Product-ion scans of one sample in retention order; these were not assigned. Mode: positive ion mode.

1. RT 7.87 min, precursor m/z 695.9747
[
87.050   999
203.124   323
675.454   271
675.934   235
692.506   253
]

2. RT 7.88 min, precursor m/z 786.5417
[
81.039   18
117.096   101
157.108   26
175.137   50
176.143   17
186.129   38
233.175   33
313.202   17
786.541   999
]

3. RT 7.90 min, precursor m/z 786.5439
[
117.095   40
175.137   62
176.142   13
186.127   40
215.146   26
233.180   34
313.198   11
786.542   999
]

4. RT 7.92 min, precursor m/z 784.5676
[
81.039   183
81.076   106
99.085   225
115.081   162
117.095   999
157.109   145
175.137   761
176.139   112
186.128   518
215.149   179
233.180   417
234.186   118
291.217   127
313.198   130
331.217   158
563.378   137
784.570   113
]

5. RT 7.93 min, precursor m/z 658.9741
[
157.127   999
215.174   253
429.287   386
]

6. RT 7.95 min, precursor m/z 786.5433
[
81.034   7
115.080   13
117.096   78
118.100   8
175.138   44
176.140   8
186.126   28
215.148   17
233.179   28
255.159   12
284.816   8
291.225   12
331.210   6
371.240   9
389.255   12
447.299   9
505.344   7
621.411   7
661.448   7
784.060   7
786.543   999
]

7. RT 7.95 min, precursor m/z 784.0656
[
115.082   170
117.096   999
118.102   172
157.106   137
175.138   900
176.137   106
186.129   225
215.148   351
233.179   478
291.222   340
331.213   142
389.249   164
429.282   101
447.280   122
448.300   112
505.344   120
603.406   133
737.447   113
]

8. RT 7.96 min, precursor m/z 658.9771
[
117.096   464
157.128   999
640.425   372
]

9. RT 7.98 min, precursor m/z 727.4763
[
87.050   82
203.131   49
261.175   35
704.480   26
704.989   32
727.474   999
]

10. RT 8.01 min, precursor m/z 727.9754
[
87.048   58
707.466   49
727.976   999
]

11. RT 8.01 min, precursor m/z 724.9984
[
87.050   999
200.128   588
203.134   368
704.472   482
]

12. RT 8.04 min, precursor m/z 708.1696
[
167.059   102
223.068   204
224.067   118
225.063   238
226.051   72
283.051   72
285.011   144
286.013   83
287.009   130
297.087   64
299.066   268
300.064   200
301.064   299
302.065   141
303.057   64
343.015   81
355.072   202
356.071   336
357.069   519
358.071   388
359.028   126
359.068   148
360.031   151
361.028   286
362.027   134
363.025   67
371.105   68
372.103   107
373.101   182
374.099   108
375.104   66
429.091   68
430.090   83
431.091   106
432.092   142
708.170   999
]

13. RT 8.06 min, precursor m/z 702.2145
[
73.053   62
91.063   32
149.049   88
167.059   114
223.066   488
224.067   111
225.047   147
226.049   32
239.098   26
267.004   44
281.055   113
282.052   33
285.012   276
286.013   62
287.010   36
297.084   109
299.065   555
300.064   142
301.062   67
303.026   40
341.020   75
355.072   999
356.072   318
357.070   191
358.069   42
359.030   419
360.030   118
361.030   92
371.103   275
372.106   89
373.094   78
429.091   241
430.090   93
431.088   47
445.122   71
446.121   28
]

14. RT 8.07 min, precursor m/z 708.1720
[
167.058   78
168.057   66
223.067   159
224.063   78
225.059   177
226.059   81
227.047   73
281.054   68
285.013   116
286.010   103
287.007   193
288.011   80
297.088   54
299.066   158
300.066   268
301.065   200
302.057   116
303.062   87
355.073   174
356.071   529
357.071   497
358.069   436
359.036   97
359.067   231
360.031   145
361.030   245
362.030   212
371.102   87
372.100   66
373.100   175
374.101   112
431.091   131
432.095   75
708.169   999
]

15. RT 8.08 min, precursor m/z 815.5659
[
59.058   25
117.096   81
175.138   64
233.176   44
244.166   25
291.218   35
313.204   22
815.562   999
]

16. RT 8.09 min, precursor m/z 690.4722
[
117.095   47
157.125   57
190.907   51
357.070   25
360.022   26
686.805   98
687.143   122
687.466   96
687.809   69
688.146   48
690.474   999
]

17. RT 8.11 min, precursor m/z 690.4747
[
157.128   55
190.906   43
208.914   17
429.282   21
669.952   17
686.807   59
687.134   73
687.471   75
687.805   24
688.124   15
688.485   19
690.475   999
]

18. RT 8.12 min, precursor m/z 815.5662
[
117.095   50
157.107   17
175.137   69
186.128   22
215.148   18
233.176   21
291.219   15
389.252   11
429.285   20
815.562   999
]

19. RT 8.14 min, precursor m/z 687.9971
[
117.096   423
157.127   999
190.905   528
223.069   329
355.071   339
359.037   291
685.441   274
686.451   420
]

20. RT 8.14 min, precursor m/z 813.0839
[
99.085   155
115.081   155
117.094   999
118.099   171
157.108   135
175.136   484
186.129   329
215.146   229
233.177   427
291.219   218
371.243   233
563.373   160
795.543   128
]

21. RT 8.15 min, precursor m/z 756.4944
[
87.048   70
756.496   999
]

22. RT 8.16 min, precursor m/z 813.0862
[
99.084   215
115.080   190
117.096   999
157.108   306
175.137   519
186.127   434
233.179   562
255.158   350
291.218   157
331.213   180
429.286   211
487.331   188
545.360   161
]

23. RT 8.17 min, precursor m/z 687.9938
[
117.094   639
157.125   873
190.903   999
355.075   925
359.030   497
686.430   445
]

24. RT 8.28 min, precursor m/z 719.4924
[
157.127   48
215.164   28
495.267   64
551.328   45
607.390   78
663.456   47
719.496   999
]

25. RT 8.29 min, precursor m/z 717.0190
[
157.126   999
206.143   643
215.165   526
]

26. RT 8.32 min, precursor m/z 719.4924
[
99.085   32
157.124   50
495.268   84
551.332   105
552.301   21
552.336   46
607.395   116
608.389   22
663.457   96
664.455   36
719.494   999
]

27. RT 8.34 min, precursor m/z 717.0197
[
157.127   999
215.168   529
551.329   629
663.449   400
]

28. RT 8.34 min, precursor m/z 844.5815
[
81.037   27
117.096   71
157.105   26
175.138   49
233.178   55
842.097   22
844.584   999
]

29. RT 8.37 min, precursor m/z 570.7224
[
117.098   65
570.722   999
]

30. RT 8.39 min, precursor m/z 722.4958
[
87.050   27
439.208   96
495.269   447
496.273   129
497.269   36
551.329   469
552.333   268
553.336   49
607.394   544
608.393   323
609.403   52
663.456   506
664.455   213
685.340   34
685.437   999
686.435   155
719.494   332
719.993   277
720.493   140
720.993   29
]

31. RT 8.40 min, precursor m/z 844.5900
[
117.097   79
186.126   40
233.176   46
844.588   999
]

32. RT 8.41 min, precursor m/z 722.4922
[
439.208   78
495.266   386
496.268   93
551.328   598
552.332   151
553.336   29
607.392   511
608.397   250
609.390   37
663.453   356
664.460   221
665.464   37
685.436   999
686.374   22
686.439   189
719.496   189
720.000   114
720.502   56
]

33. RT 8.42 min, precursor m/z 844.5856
[
117.095   76
157.113   48
175.139   49
186.129   49
233.175   50
844.585   999
]

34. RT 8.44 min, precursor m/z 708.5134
[
439.196   51
495.266   477
496.268   226
497.272   44
551.329   797
552.333   340
553.341   46
607.391   999
608.326   44
608.393   273
609.406   55
663.453   612
664.456   440
665.466   109
704.965   118
705.475   95
706.149   377
706.487   706
706.823   307
]

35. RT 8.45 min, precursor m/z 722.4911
[
439.208   75
495.268   264
496.275   113
497.270   24
551.332   406
552.335   171
607.392   475
608.395   213
663.457   439
664.458   231
665.461   31
685.310   26
685.438   999
686.438   187
719.496   88
720.000   84
720.488   26
]

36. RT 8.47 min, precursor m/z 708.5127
[
439.207   137
495.269   617
496.232   46
496.272   190
551.330   821
552.334   343
553.333   84
607.396   957
608.394   348
609.400   119
663.456   999
664.459   434
665.454   158
705.476   135
706.150   561
706.385   54
706.486   719
706.748   64
706.821   575
]

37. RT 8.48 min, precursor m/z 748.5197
[
99.087   55
157.125   114
495.266   51
551.328   49
607.393   48
663.457   98
744.840   45
748.511   999
]

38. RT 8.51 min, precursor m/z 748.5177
[
157.126   96
607.403   35
748.518   999
]

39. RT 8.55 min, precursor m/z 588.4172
[
558.012   999
]

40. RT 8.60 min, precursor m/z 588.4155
[
117.095   699
558.008   999
]

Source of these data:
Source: Staphylococcus aureus
Acquired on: maXis
Preparation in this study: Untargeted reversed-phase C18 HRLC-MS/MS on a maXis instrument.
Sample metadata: medium: CA-MHB; method: RP-C18 untargeted HRLC-MS/MS, maXis
Title: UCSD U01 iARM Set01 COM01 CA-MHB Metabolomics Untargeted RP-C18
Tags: UCSD U01
Accession: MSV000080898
